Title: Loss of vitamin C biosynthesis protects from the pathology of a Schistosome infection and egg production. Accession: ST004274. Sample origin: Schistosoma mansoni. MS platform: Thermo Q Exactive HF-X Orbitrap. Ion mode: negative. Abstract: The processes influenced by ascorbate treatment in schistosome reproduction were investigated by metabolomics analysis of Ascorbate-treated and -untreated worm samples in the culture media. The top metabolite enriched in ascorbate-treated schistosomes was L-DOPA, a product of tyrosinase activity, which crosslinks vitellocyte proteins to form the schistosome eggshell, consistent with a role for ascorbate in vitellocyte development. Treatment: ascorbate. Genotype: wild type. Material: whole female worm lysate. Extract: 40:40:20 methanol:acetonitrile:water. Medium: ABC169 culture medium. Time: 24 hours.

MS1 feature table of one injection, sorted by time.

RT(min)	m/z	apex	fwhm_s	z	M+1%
6.87	89.041	1.4e5	15	-	-
6.87	96.922	1.4e5	31	-	-
6.87	170.875	1.1e5	15	-	-
6.87	288.909	1.1e5	18	-	-
6.87	174.955	1.0e5	29	-	-
6.89	208.935	1.9e6	17	-	-
6.89	210.932	7.5e5	16	-	-
6.89	167.837	2.9e5	11	-	-
6.89	246.110	2.5e5	9	-	-
6.89	132.954	1.9e5	23	-	-
6.89	376.118	1.7e5	7	-	-
6.89	244.067	1.1e5	10	-	-
6.90	134.865	3.9e5	15	-	-
6.90	244.167	3.4e5	10	-	-
6.90	285.046	1.6e5	13	-	-
6.90	173.093	1.6e5	13	-	-
6.90	371.137	1.0e5	9	-	-
6.90	172.789	9.8e4	17	-	-
6.90	235.021	8.4e4	11	-	-
6.92	205.083	5.1e5	8	-	-
6.92	165.021	1.2e5	9	-	-
6.92	161.057	1.1e5	9	-	-
6.94	101.061	1.7e6	9	-	-
6.94	245.043	1.4e6	18	1	9
6.94	175.072	4.9e5	8	-	-
6.94	255.237	3.9e5	35	-	-
6.94	169.834	2.5e5	16	-	-
6.94	255.156	1.2e5	10	-	-
6.94	368.125	9.2e4	10	-	-
6.96	197.808	8.3e5	5	-	-
6.96	257.819	7.7e5	5	-	-
6.96	255.822	7.2e5	5	-	-
6.96	195.811	7.2e5	7	-	-
6.96	164.836	6.2e5	5	-	-
6.96	199.805	4.8e5	8	-	-
6.96	154.947	4.5e5	37	-	-
6.96	259.816	2.9e5	7	-	-
6.96	158.847	1.7e5	5	-	-
6.96	173.957	1.6e5	13	-	-
6.96	136.863	1.5e5	55	-	-
6.96	228.099	1.5e5	6	-	-
6.96	283.255	9.0e4	25	-	-
6.98	369.121	3.4e5	13	-	-
6.98	279.099	1.9e5	11	-	-
6.98	241.094	1.6e5	13	-	-
6.98	165.059	1.4e5	10	-	-
6.98	217.088	1.4e5	9	-	-
6.98	209.067	9.0e4	21	-	-
7.00	215.026	3.8e5	6	-	-
7.00	185.118	2.5e5	57	-	-
7.02	172.832	6.5e5	19	-	-
7.02	115.040	5.5e5	254	-	-
7.02	197.013	2.1e5	10	-	-
7.02	132.946	1.9e5	25	-	-
7.02	156.994	1.5e5	39	-	-
7.02	284.775	1.0e5	10	-	-
7.04	214.974	7.2e5	5	-	-
7.04	114.034	1.8e5	24	-	-
7.04	225.426	1.7e5	41	-	-
7.04	102.064	1.6e5	31	-	-
7.04	383.114	1.4e5	11	-	-
7.04	154.966	1.4e5	38	-	-
7.06	164.039	6.7e5	8	-	-
7.06	116.972	5.8e5	59	-	-
7.06	275.054	4.5e5	21	-	-
7.06	397.116	1.4e5	11	-	-
7.06	227.104	1.4e5	11	-	-
7.06	255.158	1.3e5	11	-	-
7.06	238.109	9.9e4	25	-	-
7.08	149.045	3.2e5	9	-	-
7.08	119.011	1.8e5	33	-	-
7.08	277.051	1.7e5	14	-	-
7.08	282.034	1.6e5	9	-	-
7.08	255.225	1.5e5	25	-	-
7.08	166.015	9.1e4	34	-	-
7.09	88.040	2.2e6	29	-	-
7.09	214.975	7.8e5	5	-	-
7.09	215.027	7.3e5	11	-	-
7.09	216.970	2.6e5	23	-	-
7.09	217.025	1.6e5	13	-	-
7.09	140.986	1.4e5	28	-	-
7.09	95.980	1.4e5	17	-	-
7.09	165.015	1.3e5	17	-	-
7.09	87.010	1.0e5	37	-	-
7.09	330.919	9.8e4	21	-	-
7.11	171.066	1.4e6	8	1	9
7.11	217.037	9.5e5	31	-	-
7.11	293.069	4.8e5	8	-	-
7.11	222.135	4.7e5	26	-	-
7.11	127.076	4.0e5	7	-	-
7.11	367.111	3.5e5	10	-	-
7.11	219.034	3.4e5	28	-	-
7.11	255.238	3.2e5	15	-	-
7.11	215.012	1.2e5	17	-	-
7.13	215.092	8.4e5	9	-	-
7.13	137.987	7.1e5	19	-	-
7.13	215.038	4.9e5	14	-	-
7.13	142.998	4.5e5	24	-	-
7.13	217.089	2.7e5	28	-	-
7.13	284.125	2.4e5	7	-	-
7.13	202.083	2.3e5	9	-	-
7.13	232.979	2.1e5	39	-	-
7.13	95.014	1.8e5	17	-	-
7.13	141.048	1.7e5	30	-	-
7.13	155.038	1.4e5	31	-	-
7.13	105.021	1.3e5	14	-	-
7.13	213.150	1.2e5	67	-	-
7.13	145.087	1.1e5	48	-	-
7.15	211.084	1.5e5	9	-	-
7.15	114.079	1.4e5	31	-	-
7.15	215.056	1.3e5	23	-	-
7.15	391.572	1.3e5	16	-	-
7.15	211.134	1.1e5	33	-	-
7.15	367.237	8.3e4	8	-	-
7.17	259.130	1.1e6	14	1	14
7.17	214.973	6.7e5	14	-	-
7.17	784.150	2.1e5	11	-	-
7.19	161.057	3.2e5	8	-	-
7.19	399.144	2.4e5	13	-	-
7.19	332.147	2.1e5	10	-	-
7.19	177.040	1.3e5	20	-	-
7.19	279.233	9.8e4	39	-	-
7.21	131.046	1.7e5	10	-	-
7.21	275.044	1.2e5	13	-	-
7.21	181.060	1.2e5	18	-	-
7.23	101.061	2.0e6	34	-	-
7.23	232.094	4.6e5	9	-	-
7.23	165.015	3.0e5	9	-	-
7.23	140.072	2.9e5	20	-	-
7.23	136.991	2.7e5	41	-	-
7.23	168.043	1.6e5	8	-	-
7.23	144.030	8.4e4	10	-	-
7.25	130.051	1.2e6	11	1	12
7.25	156.998	4.2e5	42	-	-
7.25	157.006	1.8e5	11	-	-
7.25	140.035	1.4e5	13	-	-
7.25	304.034	1.3e5	6	-	-
7.25	258.921	1.3e5	11	-	-
7.25	282.208	8.3e4	25	-	-
7.27	387.061	8.8e5	10	1	17
7.27	259.105	2.0e5	8	-	-
7.27	139.007	1.1e5	13	-	-
7.27	302.136	8.6e4	23	-	-
7.27	113.061	8.3e4	23	-	-
7.28	323.079	5.8e5	15	-	-
7.28	78.959	4.0e5	7	-	-
7.28	187.098	3.3e5	11	-	-
7.28	225.426	3.1e5	31	-	-
7.28	361.007	2.4e5	32	-	-
7.28	147.030	2.2e5	26	-	-
7.28	215.050	1.7e5	26	-	-
7.28	299.064	1.6e5	9	-	-
7.28	159.066	1.1e5	10	-	-
7.30	165.024	2.7e5	7	-	-
7.30	322.083	2.3e5	12	-	-
7.30	290.088	2.1e5	9	-	-
7.30	130.062	1.9e5	12	-	-
7.30	215.043	1.9e5	17	-	-
7.30	435.173	1.7e5	6	-	-
7.30	136.033	1.5e5	9	-	-
7.30	121.039	1.4e5	15	-	-
7.30	188.068	1.4e5	14	-	-
7.30	155.038	1.2e5	10	-	-
7.30	379.083	1.2e5	6	-	-
7.30	223.904	9.1e4	10	-	-
7.32	164.979	4.7e5	14	-	-
7.32	170.997	3.2e5	14	-	-
7.32	118.053	2.9e5	11	-	-
7.32	118.027	1.7e5	7	-	-
7.32	121.005	1.6e5	14	-	-
7.32	242.010	1.5e5	15	-	-
7.32	257.043	9.7e4	7	-	-
7.34	283.030	6.1e5	31	-	-
7.34	171.006	5.2e5	11	-	-
7.34	547.168	3.8e5	8	-	-
7.34	318.096	2.9e5	8	-	-
7.34	197.022	2.8e5	11	-	-
7.34	176.010	2.7e5	15	-	-
7.34	287.052	2.0e5	5	-	-
7.34	374.075	2.0e5	14	-	-
7.34	253.915	1.8e5	15	-	-
7.34	77.875	1.2e5	11	-	-
7.34	215.052	1.1e5	24	-	-
7.36	71.014	2.2e6	11	-	-
7.36	101.024	2.0e6	14	-	-
7.36	345.143	1.1e6	9	1	15
7.36	191.067	1.1e6	7	-	-
7.36	298.114	9.1e5	10	1	15
7.36	375.154	5.9e5	7	-	-
7.36	74.025	5.7e5	10	-	-
7.36	161.057	4.0e5	7	-	-
7.36	200.054	3.6e5	9	-	-
7.36	256.096	3.1e5	10	-	-
7.36	306.100	3.0e5	9	-	-
7.36	95.014	2.9e5	10	-	-
7.36	184.028	2.8e5	18	-	-
7.36	573.115	2.6e5	10	-	-
7.36	170.057	2.4e5	11	-	-
7.36	607.133	1.8e5	8	-	-
7.36	293.010	1.6e5	16	-	-
7.36	318.010	1.5e5	10	-	-
7.36	253.010	1.4e5	6	-	-
7.36	97.029	1.2e5	17	-	-
7.36	253.217	1.2e5	32	-	-
7.36	237.125	1.1e5	24	-	-
7.38	161.046	1.8e6	14	1	6
7.38	167.021	1.3e6	9	-	-
7.38	131.035	4.9e5	26	-	-
7.38	165.040	4.2e5	10	-	-
7.38	186.017	3.6e5	10	-	-
7.38	152.996	2.8e5	11	-	-
7.38	72.009	2.5e5	14	-	-
7.38	251.918	1.8e5	16	-	-
7.38	398.120	1.8e5	23	-	-
7.38	112.017	1.8e5	26	-	-
7.38	350.031	1.7e5	16	-	-
7.38	136.892	1.2e5	10	-	-
7.38	83.014	1.2e5	9	-	-
7.40	143.035	1.1e6	28	1	8
7.40	120.038	5.6e5	429	-	-
7.40	319.007	4.8e5	14	-	-
7.40	72.993	4.0e5	17	-	-
7.40	168.043	3.0e5	10	-	-
7.40	216.971	2.9e5	22	-	-
7.40	77.040	2.1e5	6	-	-
7.40	308.099	1.6e5	6	-	-
7.40	144.067	1.4e5	18	-	-
7.40	145.999	1.2e5	7	-	-
7.40	328.117	1.1e5	9	-	-
7.42	268.104	1.9e6	10	1	11
7.42	139.043	1.3e6	7	-	-
7.42	170.043	8.0e5	14	-	-
7.42	85.029	7.1e5	26	-	-
7.42	245.043	4.7e5	9	-	-
7.42	327.093	3.9e5	7	-	-
7.42	217.024	3.8e5	31	-	-
7.42	86.025	2.3e5	66	-	-
7.42	555.154	1.9e5	7	-	-
7.42	114.028	1.9e5	30	-	-
7.42	205.053	1.8e5	12	-	-
7.42	173.082	1.8e5	17	-	-
7.42	110.025	1.7e5	22	-	-
7.42	140.035	1.5e5	7	-	-
7.42	207.051	1.4e5	32	-	-
7.42	326.097	1.3e5	7	-	-
7.42	119.032	1.3e5	42	-	-
7.42	248.054	9.7e4	26	-	-
7.44	165.058	8.8e5	5	-	-
7.44	215.090	5.6e5	5	-	-
7.44	225.429	2.6e5	10	-	-
7.44	125.024	2.1e5	30	-	-
7.44	141.048	1.2e5	20	-	-
7.44	173.831	1.2e5	12	-	-
7.45	109.041	1.8e5	18	-	-
7.45	321.004	1.4e5	19	-	-
7.45	191.056	1.0e5	15	-	-
7.47	165.015	6.9e5	6	-	-
7.47	228.064	2.6e5	10	-	-
7.47	184.062	1.8e5	35	-	-
7.47	137.967	1.5e5	14	-	-
7.47	239.082	1.1e5	18	-	-
7.49	156.005	2.9e5	23	-	-
7.49	320.092	2.0e5	27	-	-
7.49	119.059	1.9e5	24	-	-
7.49	418.112	1.8e5	6	-	-
7.49	278.929	1.2e5	17	-	-
7.51	175.025	2.2e6	5	-	-
7.51	124.007	1.2e6	8	-	-
7.51	74.025	4.8e5	12	-	-
7.51	174.829	4.2e5	9	-	-
7.51	325.125	4.1e5	14	-	-
7.51	218.078	3.6e5	10	-	-
7.51	302.136	1.5e5	11	-	-
7.51	233.021	9.6e4	11	-	-
7.53	231.099	1.1e6	12	-	-
7.53	197.808	6.4e5	12	-	-
7.53	195.811	5.3e5	10	-	-
7.53	399.144	4.4e5	9	-	-
7.53	171.834	1.6e5	20	-	-
7.53	177.041	1.4e5	5	-	-
7.53	321.049	1.2e5	14	-	-
7.53	95.980	1.0e5	7	-	-
7.55	89.044	1.2e6	6	-	-
7.55	435.173	2.8e5	9	-	-
7.55	184.984	2.1e5	35	-	-
7.55	753.234	1.8e5	10	-	-
7.55	228.052	1.0e5	7	-	-
7.55	78.919	9.6e4	10	-	-
7.57	88.042	1.3e6	6	-	-
7.57	134.865	9.1e5	17	-	-
7.57	199.805	3.0e5	14	-	-
7.57	224.166	1.3e5	25	-	-
7.57	359.157	1.3e5	11	-	-
7.57	700.076	1.3e5	7	-	-
7.57	94.030	1.1e5	7	-	-
7.57	336.899	1.0e5	7	-	-
7.59	92.928	1.9e6	17	-	-
7.59	94.925	1.3e6	17	-	-
7.59	208.935	1.2e6	12	-	-
7.59	210.932	7.0e5	7	-	-
7.59	132.954	6.8e5	9	-	-
7.59	330.919	5.6e5	9	-	-
7.59	188.068	3.1e5	7	-	-
7.59	260.979	2.4e5	8	-	-
7.59	332.916	2.3e5	7	-	-
7.59	248.055	1.9e5	6	-	-
7.59	107.025	1.8e5	12	-	-
7.59	276.932	1.8e5	11	-	-
7.59	209.934	1.5e5	12	-	-
7.59	257.925	1.4e5	7	-	-
7.59	87.027	1.2e5	11	-	-
7.59	213.186	1.2e5	8	-	-
7.59	131.957	1.1e5	6	-	-
7.59	243.099	1.1e5	7	-	-
7.61	130.957	2.0e6	8	-	-
7.61	132.868	1.9e6	20	-	-
7.61	148.015	1.5e6	14	-	-
7.61	145.094	1.1e6	10	-	-
7.61	215.006	1.1e6	12	-	-
7.61	142.999	9.2e5	15	-	-
7.61	134.036	7.8e5	30	-	-
7.61	150.031	6.9e5	10	-	-
7.61	145.058	6.0e5	9	-	-
7.61	205.018	5.9e5	10	-	-
7.61	258.921	5.7e5	9	-	-
7.61	134.866	5.6e5	18	-	-
7.61	110.899	5.0e5	16	-	-
7.61	162.839	4.8e5	9	-	-
7.61	145.057	4.7e5	11	-	-
7.61	134.895	4.7e5	20	-	-
7.61	160.842	4.7e5	12	-	-
7.61	313.113	4.4e5	8	-	-
7.61	246.057	3.9e5	11	-	-
7.61	145.014	3.8e5	11	-	-
7.61	245.089	3.0e5	16	-	-
7.61	576.031	2.9e5	11	-	-
7.61	312.909	2.6e5	10	-	-
7.61	720.061	2.4e5	11	-	-
7.61	198.954	1.9e5	12	-	-
7.61	252.942	1.8e5	6	-	-
7.61	262.976	1.7e5	11	-	-
7.61	249.012	1.7e5	18	-	-
7.61	287.054	1.6e5	11	-	-
7.61	302.111	1.6e5	11	-	-
7.61	136.892	1.4e5	14	-	-
7.61	222.978	1.3e5	11	-	-
7.61	137.940	1.2e5	50	-	-
7.61	77.829	9.9e4	48	-	-
7.61	162.020	9.3e4	15	-	-
7.62	181.039	1.9e6	9	-	-
7.62	203.021	1.6e6	11	-	-
7.62	108.902	7.1e5	16	-	-
7.62	93.035	6.2e5	19	-	-
7.62	183.036	6.0e5	7	-	-
7.62	698.079	4.2e5	9	-	-
7.62	77.040	3.9e5	15	-	-
7.62	285.019	3.9e5	22	-	-
7.62	101.072	3.5e5	8	-	-
7.62	98.025	3.4e5	22	-	-
7.62	308.099	3.0e5	9	-	-
7.62	96.922	3.0e5	10	-	-
7.62	166.039	2.3e5	9	-	-
7.62	269.249	2.1e5	12	-	-
7.62	102.064	1.7e5	25	-	-
7.62	300.491	1.7e5	42	-	-
7.62	155.038	1.4e5	17	-	-
7.62	96.987	1.4e5	11	-	-
7.62	276.953	1.3e5	7	-	-
7.64	130.062	1.1e6	11	-	-
7.64	165.015	1.0e6	12	-	-
7.64	288.120	5.9e5	8	-	-
7.64	218.994	4.0e5	9	-	-
7.64	75.009	3.8e5	72	-	-
7.64	291.131	3.4e5	5	-	-
7.64	125.036	3.3e5	12	-	-
7.64	165.009	3.1e5	9	-	-
7.64	165.032	3.1e5	17	-	-
7.64	94.991	2.2e5	12	-	-
7.64	196.065	2.2e5	19	-	-
7.64	112.052	1.4e5	10	-	-
7.64	578.028	1.2e5	7	-	-
7.64	349.077	1.1e5	9	-	-
7.64	77.886	1.0e5	20	-	-
7.64	376.067	9.6e4	14	-	-
7.66	98.967	1.4e6	14	-	-
7.66	88.004	4.0e5	67	-	-
7.66	165.034	2.9e5	22	-	-
7.66	165.007	2.7e5	19	-	-
7.66	204.003	1.5e5	8	-	-
7.66	227.104	1.1e5	8	-	-
7.66	77.818	9.6e4	37	-	-
7.66	77.875	9.0e4	14	-	-
7.68	202.006	3.7e5	10	-	-
7.68	173.009	2.3e5	26	-	-
7.68	210.983	1.9e5	15	-	-
7.68	157.006	1.9e5	26	-	-
7.68	333.076	1.8e5	5	-	-
7.68	95.025	1.7e5	57	-	-
7.68	165.036	1.7e5	12	-	-
7.68	119.011	1.3e5	27	-	-
